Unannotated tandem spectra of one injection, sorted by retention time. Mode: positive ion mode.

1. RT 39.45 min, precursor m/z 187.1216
strong (>30%): 59.9337 100.9575
medium (5-30%): 60.9412 86.9418 87.9384 101.9675 116.9514 117.0547 117.9595 128.0602 158.0982 170.0978
weak (<5%): 117.9707 128.9623 143.0766 159.0683 171.1077

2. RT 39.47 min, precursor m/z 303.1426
strong (>30%): 88.0781 285.3042 303.1381
medium (5-30%): 231.0787

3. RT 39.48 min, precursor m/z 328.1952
strong (>30%): 73.0297 73.0457 80.9735 94.0678 98.9810 98.9889 152.0591 154.0695 169.0654 184.9783 184.9898 187.0339 207.0432 221.0870 270.0983 275.1992 310.3018
medium (5-30%): 153.0630

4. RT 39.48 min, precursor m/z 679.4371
strong (>30%): 455.1757 511.2469 567.2935 623.3725 679.4271
medium (5-30%): 343.0386 343.0584 399.1190 567.3205
weak (<5%): 605.4689

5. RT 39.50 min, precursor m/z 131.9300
strong (>30%): 56.0527 62.9306 69.0721 86.0976 90.9047
medium (5-30%): 52.0281 57.0595 58.0687 61.9308 70.0668 77.0414 78.0420 85.0513 104.0571 130.0608
weak (<5%): 55.0603 57.9368 87.0494

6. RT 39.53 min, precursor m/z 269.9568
strong (>30%): 180.0655 184.9780 185.0406
medium (5-30%): 77.0375 224.1253

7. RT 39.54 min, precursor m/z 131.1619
strong (>30%): 57.0535 57.9373 62.9309 75.0190 77.0413 78.0409 85.0507 90.9084 98.9609 104.0583
medium (5-30%): 52.0279 55.9344 57.0620 61.9356 85.0824 90.8992 103.0497 115.0524

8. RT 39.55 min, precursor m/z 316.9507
strong (>30%): 80.9505 174.0097 174.0212 231.9758 245.0777 256.2769 299.1452
medium (5-30%): 107.0862 189.0233 258.9894

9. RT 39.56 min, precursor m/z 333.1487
strong (>30%): 241.2715
medium (5-30%): 80.9436 91.0532 98.9840 184.8890 201.0441 201.0651 246.2222 315.1371
weak (<5%): 91.0605 92.0564

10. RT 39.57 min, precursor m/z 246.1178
strong (>30%): 201.0446 228.1212 228.2317
medium (5-30%): 70.0679 71.0869 84.0788 88.0748 96.0927 98.0951 106.0823 121.0612 128.1055 168.1017 171.0346 200.1228 211.1389 228.1365

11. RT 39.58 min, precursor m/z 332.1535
strong (>30%): 91.0555 240.2666
medium (5-30%): 58.0668 98.9812 105.0557 105.0672
weak (<5%): 65.0385 156.0880

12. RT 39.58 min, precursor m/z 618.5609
strong (>30%): 283.2505 283.2691
medium (5-30%): 255.2310 455.3385 482.7980 601.5352

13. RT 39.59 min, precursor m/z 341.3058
strong (>30%): 165.0688 229.0420
medium (5-30%): 77.0385 91.0598 127.0526 152.0591 152.0657 165.0574 166.0708 167.0899 215.0219 226.0797 242.1239 247.0601

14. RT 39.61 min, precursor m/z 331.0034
strong (>30%): 98.9865
medium (5-30%): 98.9809

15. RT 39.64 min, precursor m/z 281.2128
strong (>30%): 149.0212 150.0257 151.0282 203.0519
medium (5-30%): 122.0616 148.1231 149.0581 202.0506
weak (<5%): 68.0526 69.0716 78.0459 122.0343

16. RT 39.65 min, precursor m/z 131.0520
strong (>30%): 77.0396
medium (5-30%): 51.0328 85.0836

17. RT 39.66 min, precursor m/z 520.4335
strong (>30%): 270.2418 298.2787
medium (5-30%): 242.2172 264.2635

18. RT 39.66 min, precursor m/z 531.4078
strong (>30%): 345.2175
medium (5-30%): 57.0758 71.0858 85.1077 105.0004 171.0825 273.1826 471.3464 513.3925 531.4037
weak (<5%): 73.0336 159.0053

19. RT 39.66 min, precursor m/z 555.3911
strong (>30%): 555.3845
medium (5-30%): 314.1797 315.1635 315.2002

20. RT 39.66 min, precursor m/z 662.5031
strong (>30%): 662.4553 662.4970
medium (5-30%): 662.5882
weak (<5%): 662.5555

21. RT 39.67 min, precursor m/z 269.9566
strong (>30%): 55.0634 180.0582 184.9823
medium (5-30%): 109.1014

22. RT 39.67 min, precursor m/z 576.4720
strong (>30%): 345.2079 531.3792 531.4088
weak (<5%): 105.0000

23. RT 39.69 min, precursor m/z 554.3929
strong (>30%): 554.3943
medium (5-30%): 313.1770 314.1813
weak (<5%): 314.1932

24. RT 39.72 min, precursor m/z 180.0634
strong (>30%): 151.0645 152.0609 178.0741
medium (5-30%): 53.0457 66.0438 77.0419 81.0338 85.0310 94.0697 134.0625 138.0949 150.0428 151.0523 153.0701
weak (<5%): 50.0192 136.0173

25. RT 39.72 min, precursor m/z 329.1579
strong (>30%): 98.9860
medium (5-30%): 80.9742 135.0033 174.9847
weak (<5%): 67.0540 229.0945

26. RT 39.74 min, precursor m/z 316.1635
strong (>30%): 67.0567 116.0499 231.0520 250.9907
medium (5-30%): 97.0623

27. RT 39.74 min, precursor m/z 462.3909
strong (>30%): 462.3885
medium (5-30%): 119.0927 135.0013 324.9809 341.0251

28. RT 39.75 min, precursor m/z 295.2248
strong (>30%): 199.0341
medium (5-30%): 69.0740

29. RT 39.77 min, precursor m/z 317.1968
strong (>30%): 317.1922
medium (5-30%): 80.9497 90.9730 174.0152

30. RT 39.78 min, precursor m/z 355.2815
strong (>30%): 73.0486 152.0625 165.0562 165.0705 195.0800 202.0790 267.0034
medium (5-30%): 82.9464 91.0545 250.9639

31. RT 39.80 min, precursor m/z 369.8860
strong (>30%): 237.1182

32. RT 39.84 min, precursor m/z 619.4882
strong (>30%): 255.2456 283.2655 284.2711

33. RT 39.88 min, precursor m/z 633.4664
strong (>30%): 633.4729
weak (<5%): 213.1110

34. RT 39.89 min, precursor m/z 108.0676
strong (>30%): 65.0407 66.0483 80.0508 93.0583
medium (5-30%): 50.0190 51.0287 53.0413 66.0416 67.0464 67.0551 78.0364 81.0547 81.0628 92.0512 106.0586 108.0677
weak (<5%): 63.0215 77.0437

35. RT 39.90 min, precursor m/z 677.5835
strong (>30%): 677.5860
medium (5-30%): 659.5812
weak (<5%): 399.3539

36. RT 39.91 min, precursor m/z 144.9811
strong (>30%): 62.9315
medium (5-30%): 55.0561 57.9394 72.0434 74.0174 77.0418 88.0894 103.0561 103.9519 115.0576 117.0713 118.0590 128.0453 129.0544 131.9522 143.0785
weak (<5%): 116.0649 142.0574

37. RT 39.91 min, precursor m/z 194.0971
strong (>30%): 107.0496 135.0438
medium (5-30%): 51.0278 58.0682 77.0395 79.0561 89.0356 178.0606 192.0797
weak (<5%): 65.0404 151.0574

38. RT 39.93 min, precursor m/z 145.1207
strong (>30%): 62.9311 103.9566
medium (5-30%): 71.0495 89.0390 128.0480 129.0433 141.0551
weak (<5%): 57.9368 83.0271 100.1157

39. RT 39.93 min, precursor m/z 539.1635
strong (>30%): 209.0392 281.0492 282.0510 283.0530 506.0937 506.1138 539.1647
medium (5-30%): 148.0668 149.0564 221.0903 248.9860 281.0668 327.9441 328.9669 329.9674 417.0298 418.0550 522.1320

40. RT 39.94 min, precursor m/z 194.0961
strong (>30%): 77.0392 107.0482 135.0435
medium (5-30%): 58.0673 79.0558
weak (<5%): 50.0204 51.0259 91.0551

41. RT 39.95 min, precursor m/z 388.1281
strong (>30%): 266.9976 355.0682
medium (5-30%): 73.0499 129.0522 178.9655 248.9858 250.9684 265.0132 281.0528 371.0988
weak (<5%): 206.9934 207.0377 222.9364 266.9713 268.9868

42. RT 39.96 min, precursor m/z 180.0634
strong (>30%): 152.0582
medium (5-30%): 66.0403 82.0661 151.0522 178.0596

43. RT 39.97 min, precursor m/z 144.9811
strong (>30%): 62.9319 128.0562
medium (5-30%): 55.0612 57.9351 59.9314 77.0433 91.0584 102.9580 103.9565 116.0584 129.0568 142.0625 143.0730
weak (<5%): 53.0433 99.0444 99.9721 115.0614

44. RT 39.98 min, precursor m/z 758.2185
strong (>30%): 281.0527 341.0151 429.0849 758.2217
medium (5-30%): 207.0303 221.0882 266.9986 267.0094 281.0242 355.0702 400.9764 415.0020 503.0974 503.1204
weak (<5%): 429.1166

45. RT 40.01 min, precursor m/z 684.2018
strong (>30%): 221.0835 341.0167 429.0859 684.1993
medium (5-30%): 73.0484 147.0657 207.0337 267.0059 281.0491 324.9806 324.9941 355.0528 355.0731 400.9766 489.0425 651.1354
weak (<5%): 400.9948 475.0118

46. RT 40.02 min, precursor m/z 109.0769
strong (>30%): 65.0425 66.0503 92.0512 93.0594
medium (5-30%): 54.9414 57.9411 67.0557 80.0522 80.9392 81.0547 94.0653 109.0762
weak (<5%): 51.0283 64.0288 106.0670 107.0751

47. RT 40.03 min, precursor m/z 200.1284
strong (>30%): 67.0568 70.0647 72.0900 84.0821 126.0880 128.1057 156.0983 182.1195
medium (5-30%): 69.0381 82.0673 98.0699

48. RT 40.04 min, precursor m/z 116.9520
strong (>30%): 55.0573 57.9368 59.9318 70.0669 74.9395 75.9262 100.1126
medium (5-30%): 56.0546 57.0607 72.0837 73.9302 85.9399 100.9580
weak (<5%): 58.0696 59.0539 71.0685

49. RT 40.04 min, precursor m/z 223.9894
strong (>30%): 67.9365 96.9382 112.9330 137.9663 141.9351 182.9666 192.0057
medium (5-30%): 51.9428 83.9297 84.9597 85.9471 97.9444 98.9755 114.9474 138.9729 155.9797 207.0353 208.0412

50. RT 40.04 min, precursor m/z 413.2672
strong (>30%): 189.0143 301.1398

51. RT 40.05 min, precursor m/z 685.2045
strong (>30%): 221.0847 341.0232 430.0938 685.2031
medium (5-30%): 73.0497 147.0676 207.0272 208.0380 268.0034 342.0047 342.0221 355.0714 356.0632 400.9728 428.7271 429.0844 429.0953 446.1228

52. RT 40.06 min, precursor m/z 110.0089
strong (>30%): 56.9668 65.0386 65.9684 68.9812 81.9398 92.0437
medium (5-30%): 53.0413 55.9394 57.9389 59.9312 66.0422 67.0404 67.0533 80.9392 82.0667 100.9523
weak (<5%): 66.0179 94.0302

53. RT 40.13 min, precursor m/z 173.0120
strong (>30%): 84.9605 90.9047
medium (5-30%): 54.9866 55.9355 56.9652 59.9302 67.9351 71.0631 71.9558 76.0226 98.9797 103.0318 110.9788 128.1461 131.9299 158.0608
weak (<5%): 57.9367 61.0011

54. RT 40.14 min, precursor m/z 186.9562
strong (>30%): 59.9327 100.9570
medium (5-30%): 55.9365 56.9437 60.9404 71.9300 71.9528 72.9389 84.9620 86.9411 87.9354 100.9353 101.9656 104.9290 116.9537 117.9598 128.9610 145.9288

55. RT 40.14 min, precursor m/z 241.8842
strong (>30%): 72.9385 84.9580 98.9766 101.9487 172.8563 172.8676 200.8657 228.8540
medium (5-30%): 55.9359 56.9435 56.9684 71.9530 141.9606 150.1074 155.0009 155.8666 168.8708 190.8763

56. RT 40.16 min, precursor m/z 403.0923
strong (>30%): 385.0771 403.0899
medium (5-30%): 140.9131 156.8876 214.9176 295.0791 295.0900 296.0687 313.0953 367.0663
weak (<5%): 92.0508 204.0428 215.9417 267.0733 276.0311 341.1026 357.0933 368.0541

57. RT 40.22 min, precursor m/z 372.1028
strong (>30%): 73.0473 251.9675 266.0153 267.0024 267.9998 356.0656
medium (5-30%): 74.0507 101.0630 130.0538 178.9674 192.9825 222.9303 249.9856 250.9650 269.9861 281.0559 282.0458 356.0820

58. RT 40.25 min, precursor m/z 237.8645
strong (>30%): 84.9592
medium (5-30%): 56.9681 67.9356 77.0436 91.0529 120.0832 127.8770 127.8861 172.8645
weak (<5%): 71.9522

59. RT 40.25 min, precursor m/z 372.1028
strong (>30%): 250.9731 266.9987 268.0000 356.0748
medium (5-30%): 73.0475 74.0481 101.0621 149.0467 191.0072 223.9297 249.9894 251.9649 251.9762 265.0160 266.0088 269.9763 282.0437 317.8181

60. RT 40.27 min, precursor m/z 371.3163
strong (>30%): 250.9664 266.9973 355.0688
medium (5-30%): 73.0486 101.0587 129.0551 133.0170 191.0017 222.9387 248.9876 265.0155 281.0472
weak (<5%): 111.0474 149.0467 178.9570 205.0154 206.9959 207.0349

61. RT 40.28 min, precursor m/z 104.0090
strong (>30%): 60.9893 62.9833
medium (5-30%): 59.0713 62.9297
weak (<5%): 56.9672

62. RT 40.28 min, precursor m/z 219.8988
strong (>30%): 84.9601 127.8858
medium (5-30%): 55.9385 56.0548 56.9698 72.9354 116.9263
weak (<5%): 79.0566

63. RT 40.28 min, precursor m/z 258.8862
strong (>30%): 72.9386 127.8651 143.8607 171.8552 189.8623 217.8588
medium (5-30%): 55.9357 55.9414 71.9323 98.9812 111.8745 139.8649 144.8675 158.9776 172.8813 199.8595 199.8791 212.8739

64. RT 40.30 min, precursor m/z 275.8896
strong (>30%): 128.8676 143.8607 172.8660
medium (5-30%): 72.9392 114.9486 122.9714 144.8677 144.9160 148.9107 154.9631 156.8873 164.9010 172.8532 230.8886 234.8691
weak (<5%): 54.9451 100.9261 127.8659

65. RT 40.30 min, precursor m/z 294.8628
strong (>30%): 143.8564 217.8596
medium (5-30%): 55.9364 72.9370 127.8619 144.8666 159.8538 160.8595 162.8280 172.8608 199.0359 207.8253 207.8332 230.8972 253.8423
weak (<5%): 55.9411 173.0548 217.8816

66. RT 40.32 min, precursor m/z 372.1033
strong (>30%): 251.9677 267.9964 282.0468 356.0690
medium (5-30%): 73.0491 74.0506 102.0749 179.9595 192.9754 208.0264 223.9307 248.9910 249.9841 250.9661 266.0175 266.9940 355.1035 355.1222

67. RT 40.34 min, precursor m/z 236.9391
strong (>30%): 55.9380 98.9770 132.9063 133.9126 149.9032 165.8975 195.9067
medium (5-30%): 68.9608 84.9567 132.8964 150.9166 166.9107 178.9118 178.9212 218.8381
weak (<5%): 131.0840 143.8646 149.0288

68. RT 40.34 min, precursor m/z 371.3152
strong (>30%): 73.0492 250.9673 266.9983 355.0695
medium (5-30%): 111.0454 207.0343 222.9389 248.9858 265.0096 265.0252 268.9749 281.0529 285.0081
weak (<5%): 101.0575 129.0525 133.0143 149.0458 205.0179

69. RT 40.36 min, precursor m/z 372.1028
strong (>30%): 251.9661 267.9984 356.0623
medium (5-30%): 73.0484 74.0492 178.9635 206.0228 208.0351 223.9329 249.9861 250.0050 250.9701 265.0150 266.0180 266.9999 281.0474 282.0601 356.0840

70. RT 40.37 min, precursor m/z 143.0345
strong (>30%): 55.9372 56.9461 60.9885 143.0354
medium (5-30%): 51.9458 55.0559 55.9585 56.9361 57.9455 69.9327 71.9346 71.9507 72.9402 74.9347 84.9596 98.9688 101.9503 102.0117

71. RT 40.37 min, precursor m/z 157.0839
strong (>30%): 70.9431
medium (5-30%): 53.9434 55.9391 57.9336 69.0714 69.9332 69.9429 71.9296 71.9549 72.9374 74.9333 83.9295 84.9592 111.9687 115.9358 115.9454
weak (<5%): 51.9455

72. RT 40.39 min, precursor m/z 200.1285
strong (>30%): 55.9377 71.9318 72.9386 97.9709 128.9514 200.1252
medium (5-30%): 56.9462 84.0852 89.9417 96.9647 111.0386 112.9629 113.9640 117.9356 126.0913 136.0731 158.9602 173.8661

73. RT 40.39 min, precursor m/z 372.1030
strong (>30%): 73.0489 250.9651 251.9712 267.9963 356.0711
medium (5-30%): 74.0494 133.0149 215.8751 223.9445 249.9820 265.0265 266.0280 266.9866 267.0025 269.9844 282.0478 340.0364 355.1273

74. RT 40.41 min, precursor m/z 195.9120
strong (>30%): 67.9382 72.9426 132.9019
medium (5-30%): 84.9424 85.9482 113.9389 149.9035 150.0963

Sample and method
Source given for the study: vinegar
MS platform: Agilent 5977B,  TripleTOF5600
Sample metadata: material: commercial vinegar
Title: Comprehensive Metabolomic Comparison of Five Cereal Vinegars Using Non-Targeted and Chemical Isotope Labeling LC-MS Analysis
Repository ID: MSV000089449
